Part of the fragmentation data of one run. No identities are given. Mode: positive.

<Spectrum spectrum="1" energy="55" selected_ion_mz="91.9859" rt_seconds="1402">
<masses>50.8658 50.9095 58.8678 83.8566 84.7836</masses>
<heights>80 69 73 100 94</heights>
</Spectrum>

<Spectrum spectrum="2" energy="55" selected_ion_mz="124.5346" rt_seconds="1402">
<masses>57.9787 74.5602 97.0949 119.0214</masses>
<heights>83 100 98 100</heights>
</Spectrum>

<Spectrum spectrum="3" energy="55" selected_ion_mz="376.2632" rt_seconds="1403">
<masses>54.0380 77.2034 89.2896 102.3056 103.3559 126.8020 167.7020 194.3069 194.3658 246.3220</masses>
<heights>66 77 73 74 75 82 100 80 86 85</heights>
</Spectrum>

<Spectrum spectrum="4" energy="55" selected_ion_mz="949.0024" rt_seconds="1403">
<masses>220.1336 251.7184 277.2890 362.3216 413.7251 576.8971 742.4576</masses>
<heights>77 77 77 100 97 89 84</heights>
</Spectrum>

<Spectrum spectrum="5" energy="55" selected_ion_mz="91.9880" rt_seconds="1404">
<masses>55.5775</masses>
<heights>100</heights>
</Spectrum>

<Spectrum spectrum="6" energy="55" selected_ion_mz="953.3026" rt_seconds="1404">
<masses>95.9542 129.1599 327.0244 336.7049 370.7532 425.8217 433.1150 507.1447</masses>
<heights>83 87 79 90 83 93 91 100</heights>
</Spectrum>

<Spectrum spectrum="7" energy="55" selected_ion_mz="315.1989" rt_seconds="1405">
<masses>52.2556 76.6797 92.0717 94.3435 100.4813 135.5433 140.0672 168.7525 174.4922</masses>
<heights>67 73 76 82 89 68 79 85 100</heights>
</Spectrum>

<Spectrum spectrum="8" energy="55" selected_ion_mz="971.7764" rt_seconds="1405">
<masses>84.9676 102.8889 245.8004 385.4005 880.4971</masses>
<heights>80 85 83 88 100</heights>
</Spectrum>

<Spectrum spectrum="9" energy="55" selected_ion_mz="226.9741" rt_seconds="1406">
<masses>52.1628 62.6879 76.7889 93.7200 97.2966 97.4335 100.7314 123.5857</masses>
<heights>81 99 84 94 94 100 88 89</heights>
</Spectrum>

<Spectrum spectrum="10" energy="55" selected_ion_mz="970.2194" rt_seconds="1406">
<masses>91.0239 130.8424 317.2138 324.8408 362.0959 429.3070 489.6930 961.4843</masses>
<heights>69 77 75 85 79 83 80 100</heights>
</Spectrum>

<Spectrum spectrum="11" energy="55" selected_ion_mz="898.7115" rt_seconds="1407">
<masses>72.8321 134.7535 279.2663 866.1403</masses>
<heights>70 74 100 86</heights>
</Spectrum>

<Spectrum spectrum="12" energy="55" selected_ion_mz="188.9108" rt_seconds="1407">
<masses>63.4535 71.6851 84.3388 101.7713 121.8110 129.6048 144.5663 146.2426</masses>
<heights>77 81 83 89 94 80 100 92</heights>
</Spectrum>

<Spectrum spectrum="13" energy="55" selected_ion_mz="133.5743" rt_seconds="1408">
<masses>54.8145 58.2598 85.3804</masses>
<heights>88 100 92</heights>
</Spectrum>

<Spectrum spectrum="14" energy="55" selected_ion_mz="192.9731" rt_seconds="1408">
<masses>50.9785 52.1150 53.3886 57.4667 62.0134 90.6887 114.1069 131.2049 140.5364 144.7993</masses>
<heights>71 70 70 72 82 80 90 91 100 98</heights>
</Spectrum>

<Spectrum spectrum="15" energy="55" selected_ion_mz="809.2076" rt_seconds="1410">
<masses>207.0600 317.9551 399.6995 779.3871</masses>
<heights>91 94 97 100</heights>
</Spectrum>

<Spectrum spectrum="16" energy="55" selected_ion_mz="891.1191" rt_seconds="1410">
<masses>107.1340 229.8690 485.8343 497.6534 866.1835 878.4033</masses>
<heights>100 80 85 93 87 95</heights>
</Spectrum>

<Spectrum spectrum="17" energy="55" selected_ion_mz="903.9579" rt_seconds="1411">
<masses>63.0268 67.9027 86.9441 130.1158</masses>
<heights>85 81 81 100</heights>
</Spectrum>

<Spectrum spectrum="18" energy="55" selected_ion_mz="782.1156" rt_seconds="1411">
<masses>87.0798 141.0966 156.0927 251.0273 271.1637 448.9392 598.2983</masses>
<heights>82 75 79 95 83 96 100</heights>
</Spectrum>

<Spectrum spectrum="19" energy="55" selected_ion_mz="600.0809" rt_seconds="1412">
<masses>66.7882 75.1498 103.4755 154.3190 200.0952 382.2209</masses>
<heights>62 61 75 69 70 100</heights>
</Spectrum>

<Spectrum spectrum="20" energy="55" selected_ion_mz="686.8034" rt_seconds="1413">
<masses>75.0153 126.9670 170.0700 278.2056 332.6963</masses>
<heights>84 95 97 100 100</heights>
</Spectrum>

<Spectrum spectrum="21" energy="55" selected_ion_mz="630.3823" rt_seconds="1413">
<masses>53.2889 58.8652 77.0031 245.9224 453.9144</masses>
<heights>71 76 81 88 100</heights>
</Spectrum>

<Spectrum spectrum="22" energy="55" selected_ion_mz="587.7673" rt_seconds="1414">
<masses>138.8541 147.8579 167.2079 351.2279</masses>
<heights>83 78 98 100</heights>
</Spectrum>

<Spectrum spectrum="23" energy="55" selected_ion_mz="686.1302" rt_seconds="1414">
<masses>69.0643 127.0273 150.1400 158.8023 332.0894</masses>
<heights>73 89 100 81 90</heights>
</Spectrum>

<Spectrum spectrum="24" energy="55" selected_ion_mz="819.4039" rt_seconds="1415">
<masses>78.0899 120.8322 128.9382 155.9081 769.0865</masses>
<heights>88 93 88 95 100</heights>
</Spectrum>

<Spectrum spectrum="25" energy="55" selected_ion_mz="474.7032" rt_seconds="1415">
<masses>53.8855 69.2084 77.7001 88.4229 100.7915 108.6137 140.0582 189.6339 302.4579 324.8962</masses>
<heights>79 85 75 75 98 72 77 100 94 90</heights>
</Spectrum>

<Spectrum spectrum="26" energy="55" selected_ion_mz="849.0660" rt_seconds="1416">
<masses>59.7697 102.5755 129.2847 135.8313 138.0826 222.3308 274.3333</masses>
<heights>86 79 100 71 82 77 81</heights>
</Spectrum>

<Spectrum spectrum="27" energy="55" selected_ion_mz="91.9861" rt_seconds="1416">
<masses>78.0281 81.9984 82.1006 83.0043</masses>
<heights>100 86 85 90</heights>
</Spectrum>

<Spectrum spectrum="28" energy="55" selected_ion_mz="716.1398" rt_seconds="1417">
<masses>65.9472 85.0847 96.9605 280.3040 464.9148 495.8026 515.6686 521.4173 528.9350 694.5568</masses>
<heights>73 64 75 73 94 81 87 79 98 100</heights>
</Spectrum>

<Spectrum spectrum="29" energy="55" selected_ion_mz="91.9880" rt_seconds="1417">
<masses>60.0256 63.0011 67.9828 71.0091 72.0168 72.0487 72.0863 79.0958 83.9536 91.9862</masses>
<heights>72 78 75 81 88 96 78 100 76 72</heights>
</Spectrum>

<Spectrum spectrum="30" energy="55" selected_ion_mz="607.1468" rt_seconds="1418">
<masses>292.7879 312.0232 322.7786 500.2869</masses>
<heights>99 83 92 100</heights>
</Spectrum>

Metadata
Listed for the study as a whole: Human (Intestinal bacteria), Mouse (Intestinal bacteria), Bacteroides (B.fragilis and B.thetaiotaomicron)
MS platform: Thermo Q-Exactive HF
Treatment: 13C-labelled inulin tracer
Material: culture medium supernatant
Time: 24 h
Method: Fmoc-derivatization-LC-HRMS
Title: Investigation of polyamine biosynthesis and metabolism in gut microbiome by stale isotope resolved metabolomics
